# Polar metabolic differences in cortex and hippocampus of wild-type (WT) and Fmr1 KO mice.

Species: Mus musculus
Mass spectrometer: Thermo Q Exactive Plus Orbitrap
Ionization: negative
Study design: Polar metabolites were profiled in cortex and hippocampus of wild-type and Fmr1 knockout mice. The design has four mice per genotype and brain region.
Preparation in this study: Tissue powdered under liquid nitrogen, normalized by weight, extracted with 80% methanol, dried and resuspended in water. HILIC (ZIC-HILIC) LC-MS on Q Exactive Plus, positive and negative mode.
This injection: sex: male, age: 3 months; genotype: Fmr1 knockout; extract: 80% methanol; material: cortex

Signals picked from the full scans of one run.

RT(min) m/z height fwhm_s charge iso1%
0.06 107.035 1.1e6 4 - -
0.11 107.035 3.7e5 6 - -
0.21 106.040 8.0e5 7 - -
0.23 89.023 1.4e6 6 - -
0.25 76.969 5.2e5 7 - -
0.33 76.969 5.4e5 9 - -
0.40 89.023 1.4e6 7 - -
0.43 106.040 1.1e6 6 - -
0.57 106.040 1.4e6 9 - -
0.57 93.033 1.3e6 13 - -
0.64 106.040 1.0e6 9 - -
0.64 76.969 4.9e5 4 - -
0.67 102.055 4.6e5 6 - -
0.77 76.969 5.2e5 10 - -
0.79 89.023 1.4e6 25 - -
0.81 106.040 1.0e6 6 - -
0.96 106.040 1.0e6 9 - -
0.99 76.969 4.6e5 7 - -
1.03 107.035 3.6e5 6 - -
1.11 106.040 1.5e6 9 - -
1.11 107.035 4.4e5 10 - -
1.13 83.024 3.4e5 28 - -
1.18 166.053 9.1e5 41 - -
1.23 76.969 4.6e5 4 - -
1.28 106.040 1.3e6 9 - -
1.30 76.969 4.7e5 6 - -
1.42 834.531 3.3e6 12 1 52
1.42 885.551 1.4e6 13 1 52
1.43 416.761 1.1e6 9 2 50
1.43 473.283 5.2e5 9 1 29
1.45 788.548 3.9e5 13 1 43
1.45 285.222 5.1e5 11 1 23
1.50 790.540 7.4e5 16 1 51
1.50 303.233 6.6e5 17 1 22
1.50 766.541 6.5e5 19 1 52
1.50 102.055 5.5e5 7 - -
1.50 774.545 3.7e5 16 1 54
1.57 374.245 2.2e6 18 1 22
1.57 339.200 4.9e5 27 - -
1.57 76.969 3.8e5 7 - -
1.57 820.572 3.1e5 23 1 47
1.57 281.249 5.9e5 29 - -
1.60 311.169 1.2e6 23 1 19
1.60 325.184 1.0e6 30 - -
1.62 265.148 1.8e6 14 1 13
1.64 917.481 6.7e6 12 2 90
1.64 916.473 6.7e5 10 2 106
1.64 297.153 5.1e5 20 - -
1.64 101.944 3.4e5 12 - -
1.66 76.969 3.9e5 9 - -
1.66 931.496 3.8e5 15 2 101
1.74 199.170 1.4e6 13 1 13
1.76 185.154 3.1e5 12 1 11
1.81 171.138 5.4e5 13 1 10
1.81 351.218 3.6e5 12 1 21
1.86 157.122 8.0e6 10 1 10
1.88 106.040 1.8e6 33 1 6
1.91 225.124 3.7e5 8 1 11
1.91 259.112 1.2e6 9 1 13
1.93 143.107 1.0e6 12 1 8
1.93 166.053 7.3e5 35 - -
1.98 163.075 4.1e5 10 1 12
1.98 76.969 4.1e5 38 - -
1.98 242.176 3.5e5 7 1 16
2.03 129.091 6.0e5 7 - -
2.05 708.350 4.4e6 6 3 109
2.05 717.693 6.6e5 6 3 95
2.05 707.678 4.0e5 6 3 111
2.06 285.126 5.7e5 6 1 17
2.08 115.075 1.8e6 6 1 7
2.08 237.124 1.3e6 7 1 14
2.08 604.035 6.5e5 6 2 47
2.08 603.784 5.8e5 4 2 87
2.08 165.055 4.7e5 7 - -
2.08 614.537 4.7e5 4 2 38
2.08 614.287 3.9e5 6 2 80
2.08 273.092 3.4e5 5 1 15
2.08 236.093 3.1e5 4 1 14
2.10 460.176 6.3e5 6 1 20
2.20 132.056 3.9e5 6 - -
2.25 102.055 6.3e5 48 - -
2.27 106.040 2.0e6 7 - -
2.27 89.023 1.4e6 73 - -
2.27 107.035 7.1e5 10 - -
2.34 166.053 9.1e5 15 - -
2.39 89.023 1.5e6 7 - -
2.42 93.033 1.3e6 103 - -
2.42 132.056 3.3e5 9 - -
2.56 76.969 4.2e5 26 - -
2.59 166.053 9.1e5 15 - -
2.63 107.035 7.5e5 9 1 4
2.63 145.051 3.2e5 13 - -
2.66 106.040 2.0e6 12 - -
2.66 94.979 1.1e6 58 - -
2.66 132.056 4.6e5 10 1 9
2.66 109.039 3.8e5 15 - -
2.71 83.024 4.0e5 15 - -
2.76 89.023 1.5e6 19 - -
2.85 94.979 1.1e6 9 - -
2.88 106.040 1.9e6 6 - -
2.88 166.053 8.6e5 16 - -
2.88 107.035 7.0e5 6 1 3
2.90 89.023 1.5e6 10 - -
2.95 106.040 8.7e5 7 - -
3.02 125.034 9.2e5 29 1 7
3.04 76.969 4.2e5 16 - -
3.07 121.040 2.3e6 22 1 7
3.14 121.028 3.7e5 40 1 9
3.16 166.053 8.9e5 19 - -
3.19 106.040 9.5e5 6 - -
3.19 102.055 6.1e5 59 - -
3.24 76.969 4.2e5 22 - -
3.26 94.979 1.1e6 45 - -
3.33 106.040 1.2e6 17 - -
3.36 89.023 1.4e6 7 - -
3.45 107.035 3.9e5 13 - -
3.45 111.019 3.3e5 10 - -
3.48 102.055 5.6e5 7 1 6
3.48 121.040 4.4e5 9 - -
3.48 76.969 4.0e5 4 - -
3.55 111.019 5.1e5 7 - -
3.65 111.019 6.7e5 6 - -
3.67 76.969 3.9e5 17 - -
3.74 106.040 1.3e6 6 - -
3.77 107.035 5.3e5 9 - -
3.82 111.019 8.4e5 12 1 5
3.84 106.040 1.2e6 6 - -
3.84 94.979 1.0e6 4 - -
3.91 106.040 1.9e6 7 - -
3.91 107.035 8.6e5 10 - -
3.91 83.024 4.5e5 23 - -
3.94 111.019 7.7e5 6 - -
3.96 191.082 4.4e5 24 1 12
3.98 76.969 3.9e5 9 - -
4.01 135.043 4.6e5 12 - -
4.01 121.040 3.2e5 96 - -
4.10 76.969 3.7e5 7 - -
4.13 106.040 1.8e6 17 1 6
4.13 107.035 1.1e6 24 1 5
4.13 132.056 4.4e5 43 1 8
4.13 109.039 4.2e5 39 - -
4.13 83.024 4.2e5 7 - -
4.13 145.051 3.7e5 17 - -
4.15 89.023 1.5e6 46 - -
4.16 540.176 8.9e5 23 - -
4.18 134.046 3.5e7 26 1 6
4.18 541.173 3.7e6 23 1 24
4.18 533.187 2.4e6 23 1 23
4.18 93.033 1.4e6 330 - -
4.18 94.979 1.1e6 33 - -
4.18 87.007 3.6e5 9 - -
4.18 309.113 3.5e5 42 - -
4.18 302.066 3.1e5 29 1 12
4.18 266.090 8.0e5 24 1 12
4.20 288.072 7.0e5 34 - -
4.20 135.043 6.7e5 19 1 6
4.20 192.033 4.8e5 30 - -
4.30 485.201 4.1e5 22 1 22
4.30 88.039 4.0e5 24 - -
4.32 218.103 9.8e6 45 1 10
4.32 103.039 3.4e5 24 - -
4.34 189.033 4.6e5 29 - -
4.39 106.040 2.2e6 9 - -
4.39 83.024 4.2e5 13 - -
4.42 135.049 7.6e5 9 - -
4.46 87.007 1.1e6 14 1 4
4.61 166.053 8.8e5 128 - -
4.66 76.969 4.0e5 4 - -
4.66 132.056 3.2e5 4 - -
4.68 88.039 3.8e5 42 - -
4.70 94.979 1.1e6 7 - -
4.73 306.058 6.0e5 3 1 8
4.75 76.969 3.8e5 6 - -
4.76 462.173 6.4e5 16 - -
4.78 109.039 4.1e5 9 - -
4.78 145.051 3.4e5 7 - -
4.82 102.055 7.1e5 94 - -
4.85 410.088 4.0e5 17 - -
4.87 166.017 7.9e6 22 1 4
4.87 164.071 3.5e6 17 1 10
4.87 89.023 2.1e6 16 - -
4.87 408.141 4.8e5 15 1 20
4.87 76.969 3.9e5 4 - -
4.90 243.062 2.0e6 20 1 10
4.90 279.039 5.0e5 22 1 11
4.92 106.040 1.4e6 9 - -
4.92 94.979 1.1e6 6 - -
4.92 495.118 4.3e5 17 1 20
4.94 111.019 7.4e6 25 1 4
4.94 181.050 2.0e6 22 1 10
4.94 487.132 6.8e5 17 1 20
4.94 76.969 4.2e5 9 - -
4.94 425.120 4.1e5 17 1 22
4.97 265.044 3.5e5 24 - -
4.99 103.039 3.2e5 17 - -
5.04 178.017 1.6e7 24 1 6
5.04 94.979 1.1e6 10 - -
5.06 89.023 2.8e7 7 - -
5.09 341.080 4.7e5 17 1 13
5.14 112.050 9.1e5 6 - -
5.14 76.969 4.4e5 9 - -
5.16 89.020 3.7e5 6 - -
5.21 76.969 4.7e5 4 - -
5.26 89.023 8.3e7 14 - -
5.26 106.040 1.9e6 9 - -
5.26 107.035 6.7e5 7 - -
5.26 132.056 4.2e5 11 - -
5.26 109.039 3.2e5 11 - -
5.28 189.057 1.0e6 16 1 7
5.28 293.052 5.9e5 13 1 14
5.30 130.086 2.9e6 10 - -
5.30 157.012 5.7e5 21 - -
5.30 160.061 5.5e5 30 - -
5.33 112.050 9.4e5 7 - -
5.33 102.055 6.8e5 16 - -
5.33 146.081 5.3e5 14 1 8
5.37 87.007 5.9e5 24 - -
5.37 115.020 3.4e5 24 - -
5.40 89.023 1.2e8 9 1 4
5.40 83.024 3.2e5 20 - -
5.42 187.041 3.4e7 20 1 7
5.42 186.045 8.7e6 20 1 2
5.42 130.086 3.6e6 27 1 7
5.42 107.035 5.6e5 19 - -
5.42 76.969 5.0e5 6 - -
5.42 132.056 3.8e5 10 - -
5.45 270.976 1.1e6 20 - -
5.45 112.050 1.0e6 13 - -
5.45 221.012 5.6e5 16 1 7
5.45 288.986 5.4e5 20 - -
5.47 89.023 1.3e8 7 1 0
5.54 365.091 3.5e5 13 1 14
5.56 89.026 6.6e5 6 - -
5.59 76.969 5.3e5 10 - -
5.64 89.023 4.3e7 7 - -
5.64 132.056 3.7e5 19 1 7
5.64 109.039 3.6e5 29 - -
5.64 152.001 3.1e5 17 - -
5.68 217.083 8.9e5 29 1 11
5.71 89.023 2.7e7 6 - -
5.73 112.050 1.1e6 6 - -
5.73 102.055 7.7e5 17 - -
5.76 169.017 9.2e5 20 1 5
5.76 543.140 4.0e5 22 1 25
5.76 396.116 3.6e5 24 1 17
5.76 267.074 3.3e7 23 1 11
5.76 535.155 2.0e6 19 - -
5.76 557.137 7.6e5 24 1 26
5.78 135.030 8.8e6 24 1 6
5.78 289.056 4.3e5 36 1 14
5.78 268.071 3.9e5 23 - -
5.80 92.024 4.6e5 29 - -
5.81 536.158 4.5e5 18 - -
5.83 89.023 1.3e7 9 - -
5.83 330.069 4.7e5 17 - -
5.85 128.034 8.3e6 30 1 6
5.88 94.979 1.5e6 22 - -
5.90 148.043 7.9e5 17 1 9
5.92 111.019 4.5e5 16 - -
5.92 155.009 3.8e5 22 1 7
5.95 94.979 1.7e6 4 - -
5.95 76.969 6.6e5 23 - -
5.97 203.082 2.3e6 19 - -
6.00 365.091 5.3e5 6 - -
6.02 187.072 3.2e6 23 1 7
6.02 106.040 8.8e5 12 - -
6.04 89.023 1.3e7 9 - -
6.04 177.033 1.6e6 26 - -
6.04 112.050 1.1e6 7 - -
6.07 199.072 1.1e6 23 1 9
6.07 143.045 4.0e5 23 1 6
6.12 112.050 8.7e5 7 - -
6.12 129.018 5.5e5 22 - -
6.14 146.045 1.7e6 23 1 6
6.19 89.023 1.1e7 7 - -
6.19 126.986 7.1e5 6 - -
6.26 189.040 1.3e6 23 - -
6.26 242.078 1.3e6 19 1 13
6.26 119.034 4.3e5 22 - -
6.26 106.980 4.0e5 10 - -
6.31 185.021 4.2e6 29 - -
6.33 124.990 2.2e7 20 1 2
6.33 89.023 1.1e7 10 - -
6.33 112.050 1.0e6 17 - -
6.33 102.055 7.2e5 45 1 6
6.33 129.018 5.9e5 14 - -
6.36 94.979 3.2e6 26 - -
6.36 79.956 4.6e5 20 - -
6.36 106.980 4.0e5 7 - -
6.45 89.023 8.5e6 7 - -
6.45 163.060 8.1e5 19 1 8
6.48 166.053 7.8e5 61 - -
6.50 76.969 9.2e5 35 - -
6.51 243.062 7.5e5 17 1 11
6.53 112.050 1.2e6 13 - -
6.57 106.040 1.1e6 9 1 5
6.57 107.035 3.2e5 9 - -
6.65 89.023 7.4e6 9 - -
6.65 116.070 2.0e6 19 1 6
6.65 102.055 6.4e5 14 - -
6.65 173.056 5.7e5 17 1 8
6.70 151.025 7.6e6 19 1 6
6.70 94.979 2.5e6 22 - -
6.72 106.040 7.0e5 9 - -
6.77 89.023 6.7e6 13 - -
6.79 142.998 3.2e5 6 - -
6.84 282.085 4.0e6 20 1 11
6.86 129.018 1.3e6 45 - -
6.86 112.050 8.4e5 14 - -
6.91 114.055 1.5e6 19 1 6
6.94 172.957 7.6e5 72 - -
6.94 154.946 4.1e5 71 - -
6.98 106.040 8.5e5 9 1 6
7.01 89.023 7.5e6 10 - -
7.01 202.048 4.4e5 19 1 11
7.03 383.124 4.9e5 12 1 22
7.03 354.032 4.5e5 14 1 14
7.06 180.066 5.4e6 19 1 10
7.08 94.979 2.5e6 7 - -
7.08 142.998 6.8e5 29 1 7
7.08 212.023 3.6e5 17 - -
7.10 106.040 6.7e5 6 - -
7.13 89.023 6.5e6 9 - -
7.13 173.008 5.7e5 39 - -
7.13 151.060 4.6e5 20 - -
7.20 101.023 4.9e5 14 - -
7.27 383.114 4.6e5 14 1 15
7.29 173.092 1.3e6 16 1 8
7.29 166.053 5.8e5 27 - -
7.32 112.050 9.5e5 35 - -
7.34 76.969 9.8e5 75 - -
7.37 89.023 6.0e6 10 - -
7.39 135.029 9.3e6 19 1 0
7.39 102.055 7.6e5 62 - -
7.41 136.032 4.2e5 13 - -
7.44 111.019 5.7e5 13 1 5
7.49 287.052 7.3e5 17 - -
7.49 106.040 5.4e5 19 1 6
7.49 572.081 2.8e6 20 1 19
7.51 96.968 6.1e5 12 - -
7.54 166.053 5.0e5 30 - -
7.56 78.958 4.6e5 9 - -
7.56 245.043 7.0e6 13 1 7
7.58 94.979 2.4e6 4 - -
7.58 167.020 6.7e5 15 1 5
7.58 166.974 6.0e5 12 - -
7.58 211.001 4.3e5 15 - -
7.63 96.968 1.0e6 10 - -
7.63 78.958 6.1e5 12 - -
7.63 189.003 3.2e5 29 - -
7.63 142.998 3.2e5 15 - -
7.64 276.979 3.4e5 13 - -
7.66 94.979 2.4e6 12 - -
7.66 199.001 1.0e6 17 - -
7.68 89.023 6.7e6 6 - -
7.68 348.087 3.7e5 21 1 15
7.75 360.087 1.3e6 20 - -
7.75 181.071 1.0e6 19 - -
7.75 87.007 3.9e5 4 - -
7.78 112.050 6.8e5 7 - -
7.78 106.040 3.7e5 12 - -
7.80 111.007 5.6e5 6 - -
7.83 87.007 7.3e5 4 - -
7.83 331.555 6.6e5 22 1 9
7.83 189.087 3.7e5 14 - -
7.85 94.979 2.0e6 16 - -
7.85 195.810 7.6e5 26 - -
7.85 145.013 4.9e5 7 - -
7.85 498.164 3.5e5 11 1 20
7.87 664.118 7.1e6 20 1 26
7.87 197.807 1.1e6 26 - -
7.87 290.088 8.2e5 14 1 13
7.87 217.048 7.1e5 16 1 7
7.87 71.012 3.5e5 11 - -
7.90 89.023 5.9e6 6 - -
7.90 617.205 7.9e5 11 1 27
7.92 88.039 4.7e6 6 - -
7.92 130.061 8.8e5 6 - -
7.92 111.008 8.2e5 7 1 5
7.92 135.029 4.3e5 13 - -
7.92 78.958 3.7e5 6 - -
7.94 308.099 1.7e7 13 1 12
7.94 226.996 1.1e7 23 1 7
7.94 173.008 2.8e6 34 1 6
7.94 99.007 1.7e6 21 1 7
7.94 87.007 1.1e6 9 1 4
7.94 191.019 1.1e6 40 1 7
7.94 170.045 4.3e5 14 - -
7.94 270.946 3.6e5 16 - -
7.94 112.987 3.2e5 30 - -
7.95 272.944 3.6e5 14 1 7
7.97 129.018 1.3e6 55 - -
7.97 226.012 1.0e6 25 - -
7.97 766.109 5.5e5 30 - -
7.97 147.029 5.0e5 32 - -
7.97 185.012 4.6e5 14 - -
7.97 85.028 4.4e5 26 - -
7.97 277.051 3.5e5 19 - -
7.97 655.162 1.6e6 9 1 26
7.97 275.054 8.8e5 20 - -
